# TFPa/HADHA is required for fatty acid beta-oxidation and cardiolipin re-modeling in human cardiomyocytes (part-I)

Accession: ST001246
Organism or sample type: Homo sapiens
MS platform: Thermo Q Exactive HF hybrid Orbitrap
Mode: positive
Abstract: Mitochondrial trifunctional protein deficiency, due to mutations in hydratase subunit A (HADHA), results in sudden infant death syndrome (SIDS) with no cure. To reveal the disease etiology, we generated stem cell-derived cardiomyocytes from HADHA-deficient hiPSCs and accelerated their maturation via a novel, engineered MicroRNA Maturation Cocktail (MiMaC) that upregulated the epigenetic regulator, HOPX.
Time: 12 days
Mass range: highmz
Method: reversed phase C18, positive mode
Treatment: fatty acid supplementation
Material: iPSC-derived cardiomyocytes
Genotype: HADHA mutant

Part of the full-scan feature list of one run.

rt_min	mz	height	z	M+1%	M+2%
4.41	1218.785	4.5e4	2	89	-
4.41	1346.700	4.2e4	-	-	-
4.42	1663.080	2.6e5	1	85	-
4.42	1613.049	2.1e5	1	81	-
4.42	1635.044	1.7e5	1	72	-
4.42	1686.068	1.7e5	-	-	-
4.42	1641.105	1.6e5	1	96	-
4.42	1591.083	1.5e5	-	-	-
4.42	1226.813	1.5e5	-	-	-
4.42	1621.053	1.4e5	1	76	-
4.42	1272.621	1.2e5	1	72	32
4.42	1540.054	9.5e4	1	86	-
4.42	1362.004	8.4e4	2	144	-
4.42	1644.034	8.1e4	1	160	-
4.42	1634.032	7.7e4	-	-	-
4.42	1668.028	7.0e4	-	-	-
4.42	1637.138	6.6e4	-	-	-
4.42	1737.005	6.6e4	1	108	-
4.42	1715.018	6.4e4	1	129	-
4.42	1788.037	6.2e4	1	108	-
4.42	1609.032	5.9e4	-	-	-
4.42	1666.088	5.8e4	-	-	-
4.42	1570.034	5.8e4	-	-	-
4.42	1701.019	5.6e4	-	-	-
4.42	1492.038	5.3e4	1	90	-
4.42	1359.723	5.1e4	1	100	-
4.42	1741.032	4.6e4	-	-	-
4.42	1317.668	4.6e4	-	-	-
4.42	1672.540	4.5e4	-	-	-
4.42	1270.275	4.4e4	2	82	-
4.42	1759.998	4.4e4	1	120	-
4.42	1711.537	4.2e4	-	-	-
4.42	1795.940	4.2e4	-	-	-
4.43	1573.040	1.0e5	1	92	-
4.43	1612.022	7.2e4	-	-	-
4.43	1545.006	4.3e4	-	-	-
4.43	1630.017	4.4e4	1	121	-
4.43	1648.538	4.2e4	1	97	-
4.44	1564.115	1.3e5	-	-	-
4.44	1482.051	1.2e5	1	86	-
4.44	1584.006	4.7e4	1	122	-
4.44	1523.014	4.2e4	1	124	-
4.44	1219.725	1.1e5	1	70	33
4.44	1665.992	5.1e4	-	-	-
4.44	1610.004	4.8e4	1	119	-
4.45	1508.068	2.3e5	1	88	-
4.45	1449.100	1.4e5	1	87	45
4.45	1497.099	1.3e5	1	128	-
4.45	1594.031	6.0e4	1	128	-
4.45	1650.059	5.9e4	-	-	-
4.45	1517.062	4.8e4	-	-	-
4.45	1610.542	4.2e4	-	-	-
4.45	1532.068	3.1e5	1	92	-
4.45	1499.115	2.6e5	1	71	-
4.45	1521.102	1.8e5	1	102	48
4.45	1475.116	1.4e5	1	102	46
4.45	1471.086	1.4e5	1	109	62
4.45	1654.019	6.2e4	-	-	-
4.45	1571.029	6.2e4	1	101	-
4.45	1647.539	4.5e4	-	-	-
4.45	1946.851	4.4e4	-	-	-
4.45	1950.857	4.3e4	-	-	-
4.45	1619.543	4.3e4	-	-	-
4.46	1655.543	4.6e4	-	-	-
4.47	1582.087	2.8e5	1	114	-
4.47	1547.116	1.9e5	1	94	46
4.47	1571.594	7.6e4	2	105	-
4.47	1647.572	6.0e4	2	208	-
4.47	1581.070	5.9e4	-	-	-
4.47	1267.745	5.6e4	-	-	-
4.47	1674.061	5.6e4	-	-	-
4.47	1557.070	5.6e4	-	-	-
4.47	1955.853	5.5e4	-	-	-
4.47	1391.023	5.4e4	2	154	-
4.47	1547.583	5.4e4	1	85	-
4.47	1634.567	5.4e4	1	133	-
4.47	1595.571	5.3e4	1	135	-
4.47	1602.572	5.2e4	1	103	-
4.47	1558.581	4.8e4	1	115	-
4.47	1995.827	4.4e4	-	-	-
4.47	1962.852	4.2e4	1	88	-
4.47	1221.286	4.2e4	-	-	-
4.47	1525.137	2.2e5	1	87	38
4.47	1278.764	1.0e5	1	39	-
4.47	1218.323	9.5e4	2	177	-
4.47	1679.032	7.4e4	-	-	-
4.47	1735.061	6.5e4	1	101	58
4.47	1257.793	5.8e4	-	-	-
4.47	1610.578	5.6e4	1	88	-
4.47	1205.317	5.5e4	2	165	-
4.47	1470.091	5.4e4	-	-	-
4.47	1588.569	5.2e4	1	83	93
4.47	1209.287	4.8e4	2	98	-
4.47	1224.303	4.5e4	2	132	-
4.47	1579.566	4.4e4	1	80	-
4.47	1275.281	4.3e4	-	-	-
4.47	1561.579	4.2e4	1	82	-
4.48	1534.083	3.6e5	1	71	-
4.48	1253.774	2.6e5	1	67	36
4.48	1643.058	1.2e5	1	93	-
4.48	1651.069	1.1e5	-	-	-
4.48	1624.069	1.0e5	-	-	-
4.48	1666.076	9.9e4	1	102	-
4.48	1566.126	9.0e4	-	-	-
4.48	1709.047	7.1e4	-	-	-
4.48	1584.590	7.1e4	1	120	103
4.48	1633.037	6.7e4	-	-	-
4.48	1569.073	6.6e4	1	95	-
4.48	1673.548	6.4e4	-	-	-
4.48	1625.570	6.2e4	1	101	69
4.48	1681.035	6.0e4	1	107	-
4.48	1973.860	5.7e4	1	96	-
4.48	1543.074	5.7e4	-	-	-
4.48	1222.297	5.7e4	2	116	-
4.48	1660.548	5.5e4	1	109	-
4.48	1991.846	5.5e4	1	104	76
4.48	1702.028	5.5e4	1	105	-
4.48	1245.299	5.4e4	-	-	-
4.48	1210.294	5.4e4	2	91	-
4.48	1444.071	5.4e4	-	-	-
4.48	1607.565	5.3e4	-	-	-
4.48	1676.063	5.2e4	1	111	-
4.48	1649.554	5.2e4	1	98	97
4.48	1234.797	5.2e4	2	122	-
4.48	1618.546	5.1e4	2	149	-
4.48	1986.858	5.0e4	-	-	-
4.48	1759.993	5.0e4	-	-	-
4.48	1969.833	5.0e4	1	97	87
4.48	1273.778	4.8e4	2	92	-
4.48	1653.548	4.8e4	1	128	-
4.48	1976.838	4.7e4	1	81	106
4.48	1658.536	4.5e4	-	-	-
4.48	1951.858	4.5e4	1	79	-
4.48	1698.047	4.5e4	1	137	-
4.48	1564.564	4.2e4	-	-	-
4.48	1634.122	4.4e5	1	101	57
4.48	1647.064	1.2e5	1	106	-
4.48	1592.073	1.2e5	1	96	-
4.48	1714.087	9.0e4	1	53	-
4.48	1706.031	7.1e4	1	83	-
4.48	1622.568	6.9e4	2	175	-
4.48	1252.279	6.4e4	2	86	-
4.48	1227.265	5.5e4	1	82	-
4.48	1254.290	5.2e4	1	78	-
4.48	1686.559	5.1e4	1	70	-
4.48	1624.567	5.0e4	2	267	-
4.48	1620.554	4.9e4	-	-	-
4.48	1653.010	4.7e4	-	-	-
4.48	1243.289	4.7e4	2	187	-
4.48	1989.831	4.6e4	-	-	-
4.48	1231.330	4.6e4	2	153	-
4.48	1666.535	4.2e4	1	89	-
4.48	1690.095	1.5e5	1	80	53
4.48	1711.068	1.3e5	1	80	-
4.48	1662.062	1.3e5	-	-	-
4.48	1598.051	9.4e4	-	-	-
4.48	1655.030	7.5e4	-	-	-
4.48	1256.794	6.8e4	2	88	-
4.48	1622.554	6.4e4	2	190	-
4.48	1613.563	5.8e4	1	95	94
4.48	1247.300	4.7e4	2	82	-
4.48	1274.784	4.6e4	-	-	-
4.48	1724.004	4.5e4	-	-	-
4.48	1211.804	4.3e4	-	-	-
4.48	1641.544	4.2e4	1	89	-
4.48	1980.839	4.2e4	1	120	-
4.49	1641.083	1.6e5	-	-	-
4.49	1566.036	1.5e5	1	95	-
4.49	1544.072	1.3e5	1	87	83
4.49	1650.082	1.3e5	-	-	-
4.49	1617.080	1.3e5	1	86	58
4.49	1576.065	1.3e5	-	-	-
4.49	1626.085	1.3e5	-	-	-
4.49	1518.051	1.3e5	1	72	-
4.49	1668.094	9.3e4	-	-	-
4.49	1706.162	8.6e4	1	93	42
4.49	1670.050	7.6e4	-	-	-
4.49	1516.027	7.5e4	1	96	-
4.49	1235.798	7.1e4	2	90	-
4.49	1245.798	7.0e4	-	-	-
4.49	1632.016	6.8e4	-	-	-
4.49	1652.072	6.8e4	-	-	-
4.49	1693.073	6.7e4	-	-	-
4.49	1639.569	6.6e4	2	234	-
4.49	1540.021	6.5e4	-	-	-
4.49	1207.831	6.2e4	-	-	-
4.49	1633.556	6.0e4	-	-	-
4.49	1717.021	6.0e4	-	-	-
4.49	1241.283	5.6e4	2	90	-
4.49	1652.554	5.6e4	-	-	-
4.49	1647.548	5.5e4	1	99	-
4.49	1293.764	5.4e4	-	-	-
4.49	1230.279	5.4e4	2	82	-
4.49	1996.847	5.3e4	-	-	-
4.49	1340.897	5.3e4	2	163	-
4.49	1727.031	5.0e4	-	-	-
4.49	1678.017	4.9e4	-	-	-
4.49	1987.866	4.9e4	-	-	-
4.49	1659.544	4.9e4	-	-	-
4.49	1960.863	4.9e4	1	92	-
